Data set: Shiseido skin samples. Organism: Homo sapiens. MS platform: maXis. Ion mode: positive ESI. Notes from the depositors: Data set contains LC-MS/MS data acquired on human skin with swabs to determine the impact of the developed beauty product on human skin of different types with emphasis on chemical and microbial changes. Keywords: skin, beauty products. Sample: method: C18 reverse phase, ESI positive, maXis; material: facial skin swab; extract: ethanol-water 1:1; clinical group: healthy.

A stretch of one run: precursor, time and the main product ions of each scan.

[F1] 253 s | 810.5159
103.077,100 | 153.072,63 | 159.093,54
205.107,55 | 237.126,61 | 261.024,49
267.021,45 | 333.148,57 | 511.764,50
517.294,52 | 583.046,49 | 583.726,57
649.228,62 | 656.387,68 | 701.224,58
748.402,47 | 788.399,55 | 808.424,52

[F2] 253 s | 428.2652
89.062,22 | 103.074,100 | 117.091,18
133.093,15 | 147.101,23 | 153.053,12
177.108,48 | 191.128,11 | 205.143,13
222.140,12 | 253.282,11 | 283.169,11
293.860,14 | 327.203,12 | 343.740,11
371.230,17 | 426.242,18 | 426.272,16

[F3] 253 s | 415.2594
99.079,25 | 103.073,100 | 117.091,18
153.089,20 | 161.115,32 | 173.095,22
175.131,20 | 191.125,57 | 205.117,19
208.132,24 | 210.143,20 | 319.142,18
341.218,20 | 359.214,19 | 384.751,18
384.989,21 | 399.179,18 | 413.041,19

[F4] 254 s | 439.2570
89.058,26 | 103.073,100 | 117.089,38
133.085,46 | 147.100,41 | 161.116,22
177.110,10 | 180.104,14 | 187.114,12
199.090,11 | 221.137,17 | 233.067,11
235.159,17 | 253.150,12 | 385.244,13
426.715,12 | 437.259,12 | 439.263,12

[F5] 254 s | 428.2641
81.034,41 | 103.076,32 | 103.094,30
117.088,51 | 133.083,69 | 147.098,62
177.114,55 | 185.099,33 | 204.083,33
208.101,38 | 240.148,33 | 281.044,28
293.168,34 | 332.883,31 | 350.185,35
353.109,30 | 426.252,63 | 426.745,100

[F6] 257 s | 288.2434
175.016,5 | 209.187,5 | 211.127,5
222.222,15 | 223.227,6 | 231.082,5
235.205,6 | 240.123,7 | 250.212,10
252.229,100 | 253.106,6 | 253.208,7
253.232,9 | 254.219,5 | 264.112,5
266.120,7 | 270.241,11 | 288.247,10

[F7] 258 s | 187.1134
143.067,43 | 151.036,19 | 162.009,35
187.117,100

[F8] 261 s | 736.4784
103.071,83 | 117.089,100 | 133.087,27
147.100,34 | 161.116,38 | 187.028,26
212.128,30 | 297.102,21 | 305.094,27
334.826,30 | 393.220,34 | 409.120,24
470.853,25 | 594.258,23 | 662.678,38
676.289,28 | 704.379,24 | 706.965,27

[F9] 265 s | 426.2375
89.058,62 | 103.074,99 | 107.082,22
117.094,40 | 147.100,100 | 161.116,37
191.128,27 | 223.154,24 | 224.139,20
231.110,28 | 245.133,26 | 264.150,20
306.203,32 | 377.739,20 | 423.738,29
424.241,26 | 424.266,26 | 424.303,87

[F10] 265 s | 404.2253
83.085,34 | 85.065,76 | 103.075,100
133.085,42 | 139.047,33 | 147.107,59
177.112,75 | 195.111,36 | 231.125,36
241.146,55 | 312.082,38 | 315.833,47
316.814,45 | 327.706,35 | 333.993,40
339.074,51 | 368.872,44 | 388.886,38

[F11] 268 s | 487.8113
85.063,8 | 89.059,12 | 103.074,100
117.090,75 | 131.107,9 | 133.085,43
147.100,72 | 148.102,10 | 161.117,24
177.112,16 | 178.110,9 | 191.126,26
207.052,10 | 231.135,8 | 253.156,8
297.185,10 | 385.240,8 | 465.270,10

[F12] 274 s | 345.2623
226.216,100 | 227.218,14 | 343.211,4

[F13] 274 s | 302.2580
95.084,7 | 183.174,6 | 226.218,7
236.235,17 | 248.236,4 | 264.232,14
266.247,100 | 267.250,25 | 284.260,23

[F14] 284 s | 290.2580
85.103,11 | 102.091,15 | 124.118,11
178.949,9 | 192.059,9 | 203.110,15
233.908,12 | 235.208,10 | 239.095,9
242.245,58 | 243.249,9 | 254.248,36
255.251,17 | 266.948,9 | 272.256,100
273.283,12 | 288.201,8 | 288.283,19

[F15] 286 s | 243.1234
141.126,32 | 168.907,21 | 176.948,20
203.995,20 | 222.006,4 | 222.268,10
234.123,25 | 235.121,26 | 240.024,41
243.127,100

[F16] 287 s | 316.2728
248.235,5 | 250.252,18 | 251.255,6
260.235,6 | 278.245,13 | 280.263,100
281.267,19 | 298.276,35 | 299.280,5

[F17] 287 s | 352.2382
84.087,59 | 95.085,69 | 101.058,49
156.069,56 | 166.085,65 | 176.977,50
183.069,66 | 204.193,100 | 254.871,60
262.127,77 | 265.177,57 | 310.215,53
316.148,47 | 334.233,61 | 335.280,76
341.141,82 | 350.288,79 | 350.672,65

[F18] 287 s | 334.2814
95.086,45 | 120.062,33 | 143.068,26
149.128,34 | 157.084,30 | 185.896,27
223.092,53 | 223.986,20 | 236.235,33
238.254,43 | 240.248,38 | 277.175,18
292.096,43 | 295.078,30 | 298.279,57
309.158,34 | 316.282,100 | 317.277,24

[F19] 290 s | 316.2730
197.189,5 | 250.251,18 | 260.235,4
278.248,8 | 280.263,100 | 281.266,16
298.273,21 | 299.276,4

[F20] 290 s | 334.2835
88.045,9 | 96.087,11 | 103.057,10
120.061,9 | 124.110,9 | 149.064,8
202.103,8 | 224.245,8 | 239.885,10
251.242,9 | 254.906,12 | 280.264,18
283.889,14 | 289.075,9 | 298.056,10
298.269,42 | 316.284,100 | 317.280,44

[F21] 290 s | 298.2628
119.084,10 | 155.106,9 | 159.068,11
170.197,11 | 197.185,13 | 214.214,10
231.084,7 | 235.235,8 | 250.253,34
253.155,7 | 261.257,10 | 262.255,9
278.103,8 | 279.240,9 | 280.263,100
281.265,26 | 282.260,8 | 288.744,7

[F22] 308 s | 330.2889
83.055,6 | 119.078,9 | 123.119,18
208.966,8 | 211.204,12 | 261.105,7
263.267,7 | 263.872,6 | 264.266,30
265.951,10 | 275.120,7 | 276.273,18
292.264,26 | 294.279,100 | 295.280,26
312.291,34 | 313.307,9 | 327.923,10

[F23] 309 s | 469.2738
89.059,92 | 103.078,49 | 117.090,83
131.106,63 | 133.084,100 | 147.099,28
177.112,71 | 187.116,28 | 191.126,36
205.144,50 | 260.157,32 | 274.179,24
283.172,32 | 355.261,22 | 377.210,26
431.270,25 | 463.278,30 | 466.789,77

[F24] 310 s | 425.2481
103.073,100 | 137.069,47 | 141.963,43
171.097,43 | 175.131,77 | 187.142,43
199.101,80 | 244.097,39 | 261.925,43
266.947,53 | 306.211,38 | 325.102,43
334.839,38 | 341.823,39 | 353.016,50
358.189,40 | 381.261,38 | 409.696,43

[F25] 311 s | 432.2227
89.058,5 | 107.086,6 | 119.084,100
120.090,10 | 129.055,7 | 131.104,5
135.081,28 | 144.023,6 | 147.100,5
203.020,5 | 221.030,5 | 233.077,10
281.139,31 | 282.137,5 | 300.112,28
367.149,49 | 415.211,77 | 416.215,21

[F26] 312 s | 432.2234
89.060,9 | 103.074,26 | 119.084,100
120.088,14 | 129.052,8 | 133.100,8
135.080,36 | 147.103,19 | 162.105,8
166.035,11 | 167.063,7 | 185.017,8
223.151,7 | 281.132,20 | 300.112,20
367.145,26 | 415.211,50 | 416.217,21

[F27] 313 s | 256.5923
98.977,12 | 107.085,23 | 127.014,14
135.079,100 | 136.079,14 | 147.035,20
152.054,20 | 166.996,13 | 177.097,20
178.054,17 | 191.033,13 | 203.019,12
208.022,17 | 212.916,17 | 236.102,20
237.089,22 | 245.090,24 | 254.102,25

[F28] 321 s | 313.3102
268.263,100 | 269.262,13 | 311.127,5

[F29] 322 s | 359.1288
136.922,16 | 190.951,34 | 191.054,4
208.961,5 | 208.989,6 | 307.096,5
323.118,21 | 341.129,100 | 342.134,17
343.128,9 | 343.160,6

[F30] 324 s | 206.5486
105.032,100 | 106.038,11 | 160.990,32
178.998,6 | 195.048,23 | 197.010,26
197.043,4 | 204.055,19
